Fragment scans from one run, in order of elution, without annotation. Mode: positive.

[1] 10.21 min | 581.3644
  445.230 5%
  455.225 5%
  456.230 3%
  541.429 5%
  579.357 4%
  581.366 100%

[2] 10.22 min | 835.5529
  329.165 6%
  563.343 4%
  835.553 100%

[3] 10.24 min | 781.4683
  381.255 5%
  777.466 5%
  778.470 4%
  779.493 4%
  781.470 100%

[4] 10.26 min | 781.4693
  381.260 5%
  382.265 3%
  415.227 4%
  421.328 3%
  655.341 4%
  779.501 6%
  781.469 100%

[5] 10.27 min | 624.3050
  172.100 6%
  183.112 3%
  349.238 4%
  495.290 5%
  496.296 4%
  621.432 100%
  622.028 16%
  622.437 76%
  624.307 8%

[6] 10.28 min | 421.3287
  341.195 5%
  421.329 100%

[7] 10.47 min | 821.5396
  328.259 4%
  365.139 4%
  421.328 36%
  422.328 13%
  423.335 4%
  495.304 5%
  695.398 8%
  821.540 100%

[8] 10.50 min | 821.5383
  129.057 4%
  295.183 4%
  365.133 4%
  367.245 5%
  421.329 58%
  422.332 17%
  495.287 6%
  496.295 3%
  695.409 6%
  821.538 100%

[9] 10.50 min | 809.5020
  407.316 11%
  413.271 9%
  414.275 5%
  421.329 43%
  422.332 7%
  437.128 5%
  541.374 5%
  723.419 7%
  807.468 6%
  809.501 100%

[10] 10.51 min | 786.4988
  337.103 20%
  421.330 23%
  563.364 39%
  581.367 31%
  582.366 20%
  645.338 47%
  646.342 27%
  782.479 53%
  783.471 41%
  786.495 100%

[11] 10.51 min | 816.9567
  129.053 13%
  255.193 4%
  327.252 9%
  341.263 11%
  421.328 100%
  422.332 16%
  541.380 4%
  813.616 5%
  814.567 5%
  816.957 12%

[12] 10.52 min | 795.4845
  215.136 4%
  341.266 3%
  421.332 5%
  793.487 4%
  793.828 3%
  795.483 100%

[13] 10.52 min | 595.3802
  148.090 6%
  184.888 4%
  509.309 4%
  595.379 100%

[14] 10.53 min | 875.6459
  196.993 8%
  337.152 11%
  421.328 100%
  422.333 36%
  423.333 12%
  477.310 31%
  478.311 13%
  875.650 8%

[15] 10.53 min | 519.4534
  98.984 5%
  184.884 6%
  197.000 5%
  337.149 14%
  338.157 10%
  477.309 100%
  478.312 33%
  479.320 6%
  516.360 6%
  517.312 6%

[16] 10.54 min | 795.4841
  215.126 4%
  337.107 4%
  341.188 6%
  407.311 3%
  421.329 9%
  793.501 4%
  795.485 100%

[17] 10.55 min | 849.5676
  341.266 4%
  421.331 6%
  449.358 8%
  849.567 100%

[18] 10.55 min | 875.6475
  197.005 4%
  337.150 14%
  338.150 4%
  421.328 100%
  422.332 26%
  423.350 6%
  477.310 28%
  478.314 7%
  875.641 6%

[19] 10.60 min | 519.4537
  98.984 4%
  196.997 12%
  198.003 4%
  239.140 5%
  337.155 14%
  477.311 100%
  478.313 45%
  479.321 11%
  495.320 3%
  516.359 3%

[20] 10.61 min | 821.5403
  252.878 2%
  367.248 6%
  421.331 100%
  422.334 23%
  423.334 6%
  424.337 3%
  821.540 52%

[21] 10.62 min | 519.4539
  98.984 10%
  196.993 5%
  239.142 4%
  337.150 6%
  379.295 4%
  383.258 5%
  421.326 4%
  477.311 100%
  478.315 29%
  479.316 11%

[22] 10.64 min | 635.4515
  240.085 3%
  241.089 2%
  295.188 3%
  341.264 3%
  421.331 3%
  509.310 6%
  510.314 3%
  632.381 2%
  633.442 2%
  635.451 100%

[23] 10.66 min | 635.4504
  111.042 3%
  172.097 3%
  240.084 2%
  282.318 3%
  341.270 2%
  363.252 2%
  421.330 3%
  509.310 7%
  633.447 3%
  635.450 100%

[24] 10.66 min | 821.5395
  367.242 3%
  421.329 100%
  422.334 30%
  423.202 2%
  423.336 6%
  695.415 3%
  821.539 49%

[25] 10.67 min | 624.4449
  349.240 2%
  495.293 4%
  496.299 5%
  621.435 100%
  622.439 67%
  624.443 3%

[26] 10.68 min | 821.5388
  367.246 2%
  421.329 100%
  422.331 30%
  423.334 5%
  821.539 44%

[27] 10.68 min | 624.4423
  495.293 7%
  496.301 2%
  621.434 100%
  622.437 72%
  624.444 4%

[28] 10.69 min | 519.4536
  98.984 6%
  196.996 6%
  239.142 5%
  243.100 6%
  337.154 11%
  338.153 4%
  421.323 5%
  477.311 100%
  478.316 37%
  479.318 8%

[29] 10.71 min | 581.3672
  124.087 13%
  125.087 6%
  254.285 4%
  309.166 3%
  349.235 4%
  401.279 5%
  455.227 10%
  541.435 15%
  542.437 6%
  581.367 100%

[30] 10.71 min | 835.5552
  381.261 6%
  382.263 3%
  421.332 3%
  509.313 3%
  709.407 3%
  710.410 3%
  833.533 3%
  835.555 100%

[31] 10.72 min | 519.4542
  196.998 10%
  243.096 9%
  337.151 19%
  338.157 7%
  383.250 5%
  477.312 100%
  478.316 47%
  479.317 17%

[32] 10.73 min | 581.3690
  124.088 6%
  125.088 4%
  254.286 3%
  261.119 3%
  455.228 3%
  495.305 4%
  541.437 12%
  542.441 4%
  579.353 2%
  581.367 100%

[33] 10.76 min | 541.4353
  185.116 30%
  261.123 13%
  265.083 81%
  405.241 35%
  446.705 13%
  541.434 100%

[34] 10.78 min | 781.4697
  381.261 27%
  421.327 5%
  422.328 6%
  541.367 4%
  563.349 8%
  655.318 5%
  778.486 4%
  781.471 100%

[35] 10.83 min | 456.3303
  175.015 100%
  176.019 10%
  177.018 11%
  193.024 13%
  413.188 23%
  414.192 5%

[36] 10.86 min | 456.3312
  157.011 4%
  175.016 100%
  176.017 12%
  193.030 4%
  252.874 4%
  273.026 7%
  317.182 5%
  413.184 22%
  413.271 11%
  414.188 7%

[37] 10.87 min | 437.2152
  184.886 3%
  251.041 2%
  435.346 35%
  437.216 100%

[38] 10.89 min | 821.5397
  129.054 1%
  201.111 1%
  421.329 6%
  422.332 2%
  495.294 1%
  549.341 1%
  621.433 1%
  695.395 2%
  819.523 2%
  821.540 100%

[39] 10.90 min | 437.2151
  251.052 3%
  435.344 30%
  435.404 2%
  437.216 100%

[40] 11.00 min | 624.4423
  495.293 3%
  496.296 2%
  621.434 100%
  622.437 67%
  624.443 3%

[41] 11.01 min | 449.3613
  251.048 6%
  381.260 5%
  430.261 3%
  447.297 3%
  449.361 100%

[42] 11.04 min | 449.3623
  226.950 3%
  447.360 4%
  449.362 100%

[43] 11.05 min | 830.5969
  129.055 44%
  255.196 40%
  341.267 100%
  421.330 54%
  435.343 54%
  595.375 31%
  830.602 96%

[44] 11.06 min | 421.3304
  172.100 2%
  341.204 2%
  421.330 100%

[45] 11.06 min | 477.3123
  197.001 5%
  202.932 5%
  220.946 6%
  337.155 16%
  338.156 9%
  437.132 7%
  455.142 5%
  456.144 4%
  475.328 8%
  477.311 100%

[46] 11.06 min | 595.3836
  101.058 9%
  111.046 6%
  226.954 7%
  255.196 8%
  327.255 11%
  449.343 5%
  469.246 8%
  595.381 100%

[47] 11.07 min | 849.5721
  129.062 4%
  449.365 5%
  555.395 4%
  781.492 6%
  849.572 100%

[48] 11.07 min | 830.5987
  129.057 82%
  341.274 100%
  342.275 48%
  421.338 33%
  541.378 56%
  669.427 42%
  830.607 88%

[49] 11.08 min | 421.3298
  129.058 1%
  421.331 100%

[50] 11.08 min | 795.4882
  111.044 6%
  129.054 6%
  201.109 4%
  327.251 7%
  401.219 6%
  795.486 100%

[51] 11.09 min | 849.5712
  381.246 4%
  849.572 100%

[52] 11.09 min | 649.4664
  254.104 29%
  421.340 17%
  649.465 100%

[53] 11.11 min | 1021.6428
  129.056 7%
  158.974 3%
  183.105 5%
  215.131 2%
  327.251 3%
  695.395 3%
  1021.645 100%

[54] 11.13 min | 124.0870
  107.062 5%
  124.088 100%

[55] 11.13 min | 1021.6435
  129.053 4%
  821.549 2%
  1018.695 2%
  1021.643 100%

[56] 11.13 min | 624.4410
  495.294 6%
  496.300 3%
  621.434 100%
  622.438 57%
  624.440 4%

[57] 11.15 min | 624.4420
  495.293 4%
  621.434 100%
  622.437 70%
  624.441 2%

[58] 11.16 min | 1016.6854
  111.045 80%
  129.052 57%
  201.113 79%
  202.112 49%
  216.130 51%
  255.191 40%
  327.256 74%
  402.222 52%
  1014.661 56%
  1016.686 100%

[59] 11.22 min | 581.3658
  124.087 9%
  172.097 4%
  261.125 4%
  282.315 5%
  401.277 5%
  540.324 4%
  541.433 11%
  542.440 12%
  579.362 6%
  581.367 100%

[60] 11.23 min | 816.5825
  111.046 38%
  129.054 100%
  201.114 43%
  255.197 66%
  327.252 61%
  341.270 46%
  342.274 38%
  415.231 30%
  541.376 42%
  816.582 96%

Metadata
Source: Cyanobacteria
Acquired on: maXis
Study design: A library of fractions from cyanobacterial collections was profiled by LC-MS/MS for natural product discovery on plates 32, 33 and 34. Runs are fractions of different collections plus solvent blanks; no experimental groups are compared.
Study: Cyanobacteria Plate 32 33 34
Tags: cyanobacterial extracts
